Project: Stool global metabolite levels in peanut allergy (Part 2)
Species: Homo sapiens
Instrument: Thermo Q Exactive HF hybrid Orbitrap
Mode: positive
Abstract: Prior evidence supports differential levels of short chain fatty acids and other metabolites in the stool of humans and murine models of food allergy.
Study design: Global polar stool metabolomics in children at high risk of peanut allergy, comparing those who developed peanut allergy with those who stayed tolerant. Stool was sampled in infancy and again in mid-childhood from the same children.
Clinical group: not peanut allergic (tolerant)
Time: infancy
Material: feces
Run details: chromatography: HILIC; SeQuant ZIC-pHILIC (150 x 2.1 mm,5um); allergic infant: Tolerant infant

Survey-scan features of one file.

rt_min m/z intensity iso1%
10.78 229.119 2.6e7 8
10.82 236.113 7.6e6 3
10.82 89.108 1.7e6 1
10.89 120.066 5.1e7 3
10.89 229.129 7.3e6 3
10.89 102.056 3.7e6 1
10.89 74.061 1.1e6 -
10.91 125.076 8.9e6 -
10.97 156.077 2.1e8 7
10.97 132.067 1.0e8 5
10.97 165.088 1.6e7 -
10.97 110.072 1.4e7 2
10.97 178.059 4.8e6 3
10.97 86.061 2.3e6 -
10.97 235.180 1.1e6 -
10.97 135.102 8.9e5 -
10.99 164.092 2.4e6 -
10.99 157.074 1.4e6 6
11.02 258.110 2.8e6 7
11.02 132.085 2.4e6 -
11.02 156.112 1.0e6 -
11.05 132.104 3.3e6 -
11.07 132.049 3.8e6 -
11.10 146.081 1.0e7 -
11.10 263.146 1.3e6 -
11.10 156.112 8.3e5 -
11.12 258.111 2.2e6 9
11.14 132.077 9.2e8 5
11.14 133.074 8.9e6 4
11.14 130.070 1.3e6 -
11.14 90.071 1.1e6 -
11.14 263.148 1.0e6 -
11.14 131.717 8.5e5 -
11.14 114.067 7.6e5 -
11.17 90.071 1.4e6 -
11.17 90.040 1.2e6 -
11.19 264.119 3.5e7 3
11.19 132.105 4.1e6 16
11.19 132.051 2.3e6 11
11.19 90.041 9.6e5 -
11.19 265.121 8.0e5 -
11.22 90.056 2.7e8 0
11.24 91.059 9.9e6 6
11.24 132.049 3.9e6 -
11.24 90.040 1.7e6 -
11.26 83.061 3.0e6 -
11.26 132.104 2.1e6 -
11.26 94.063 1.8e6 -
11.29 129.066 1.4e8 5
11.29 229.129 7.3e6 4
11.29 132.050 1.2e6 -
11.31 217.130 1.1e7 3
11.31 203.053 9.4e5 -
11.33 90.040 1.1e6 -
11.33 90.071 7.7e5 -
11.38 90.071 7.5e5 -
11.43 229.119 5.7e7 7
11.43 190.071 1.2e7 2
11.45 126.022 1.6e7 1
11.45 151.039 1.7e6 -
11.47 120.066 6.9e7 4
11.50 74.061 1.3e6 -
11.52 147.077 1.5e7 3
11.52 212.095 1.1e7 -
11.52 146.093 1.0e7 2
11.52 130.050 3.7e6 2
11.52 256.093 1.9e6 7
11.54 189.124 1.1e7 3
11.54 89.108 2.1e6 -
11.58 225.124 3.9e7 9
11.58 235.181 1.7e6 -
11.58 72.082 1.3e6 -
11.61 116.071 1.1e7 2
11.61 90.092 3.0e6 -
11.61 190.119 2.2e6 3
11.61 132.102 1.0e6 -
11.61 114.092 9.5e5 -
11.66 150.076 7.7e6 2
11.66 175.072 5.4e6 3
11.68 154.075 3.3e6 -
11.68 175.108 3.3e6 2
11.70 148.061 2.7e7 2
11.70 104.052 8.2e5 -
11.75 264.119 4.7e7 4
11.75 265.122 1.7e6 -
11.75 176.056 9.9e5 -
11.75 176.103 7.8e5 -
11.77 104.052 2.1e6 -
11.82 87.030 7.4e5 -
11.85 104.052 3.9e6 -
11.87 104.052 4.1e6 7
11.87 68.050 1.4e6 -
11.87 128.071 1.2e6 4
11.90 434.188 2.0e6 17
11.92 104.071 7.9e8 6
11.92 87.045 1.2e8 5
11.92 86.061 1.1e8 4
11.94 105.068 1.8e6 -
11.97 69.034 8.7e6 -
11.97 104.090 4.4e6 6
11.97 104.053 1.3e6 9
11.97 87.059 7.6e5 -
11.99 118.087 6.9e6 3
12.02 104.052 3.5e6 3
12.02 434.191 1.5e6 -
12.04 134.045 9.9e5 -
12.07 104.052 1.9e6 -
12.13 266.123 2.1e7 3
12.13 76.040 1.4e7 1
12.15 104.052 1.6e6 -
12.15 230.187 8.8e5 14
12.17 118.061 8.0e7 2
12.17 106.050 8.2e6 1
12.17 230.185 8.3e5 14
12.20 89.108 1.5e6 -
12.22 110.057 9.2e5 -
12.32 176.103 3.0e7 4
12.32 159.077 4.6e6 3
12.32 511.164 2.2e6 -
12.36 198.085 3.4e6 2
12.36 102.128 7.4e5 -
12.51 360.150 6.8e6 4
12.51 191.067 3.2e6 2
12.51 176.067 1.7e6 2
12.51 246.156 9.9e5 5
12.51 293.084 7.3e5 6
12.54 156.077 5.5e6 -
12.54 241.130 2.2e6 3
12.54 192.033 1.8e6 3
12.54 293.085 7.9e5 6
12.58 168.029 6.3e6 3
12.60 365.106 6.3e6 4
12.64 244.166 2.4e6 4
12.69 134.082 1.2e6 3
12.73 207.150 3.0e6 4
12.75 162.076 3.3e6 3
12.75 172.072 1.0e6 3
12.78 175.083 1.1e6 -
12.80 116.071 5.1e6 2
12.80 132.077 2.1e6 -
12.84 180.087 2.1e6 2
12.84 206.139 1.3e6 5
12.84 92.071 7.3e5 -
12.91 170.166 1.2e6 4
12.98 106.087 8.2e5 2
13.08 293.084 2.7e6 3
13.11 132.102 8.8e5 -
13.27 511.165 8.6e5 11
13.27 232.141 8.6e5 -
13.34 116.107 1.8e6 1
13.43 218.125 8.1e6 3
13.43 72.082 1.2e6 -
13.47 234.077 1.9e6 -
13.50 203.053 1.3e7 3
13.50 244.079 2.9e6 2
13.50 89.108 2.1e6 -
13.50 198.098 2.0e6 2
13.50 527.159 9.1e5 12
13.52 247.140 2.9e6 2
13.75 319.162 1.1e6 5
13.84 246.182 1.1e7 9
13.86 159.149 1.1e7 7
13.86 144.983 1.0e6 -
14.13 337.172 4.1e6 4
14.13 128.954 1.3e6 -
14.37 131.118 3.6e6 3
14.59 128.107 8.5e5 4
14.61 135.102 1.2e6 3
14.81 268.139 1.6e6 4
14.81 106.087 1.5e6 2
14.83 248.077 2.0e6 3
14.96 235.181 3.8e6 -
14.96 213.099 7.4e5 -
15.07 145.134 3.7e7 8
15.09 212.095 1.3e7 -
15.11 205.155 2.3e6 3
15.17 171.113 7.4e5 -
15.28 76.076 2.8e6 2
15.31 139.018 1.5e6 2
15.33 89.072 2.5e6 -
15.33 234.077 1.3e6 3
15.37 188.116 4.2e6 -
15.44 89.108 1.3e6 -
15.50 117.103 1.1e7 3
15.50 92.071 5.4e6 2
15.52 100.076 5.1e6 3
15.54 104.089 7.4e5 -
15.56 104.126 9.4e5 -
15.61 104.088 1.4e6 -
15.67 104.088 1.5e6 7
15.69 104.126 1.5e6 5
15.71 104.089 9.3e5 11
15.73 131.118 4.2e7 4
15.73 114.092 4.8e6 3
15.75 104.107 2.7e8 7
15.79 104.089 1.4e6 7
15.81 104.127 1.5e6 -
15.83 104.089 1.1e6 9
15.85 104.127 1.4e6 -
15.90 74.097 1.5e7 4
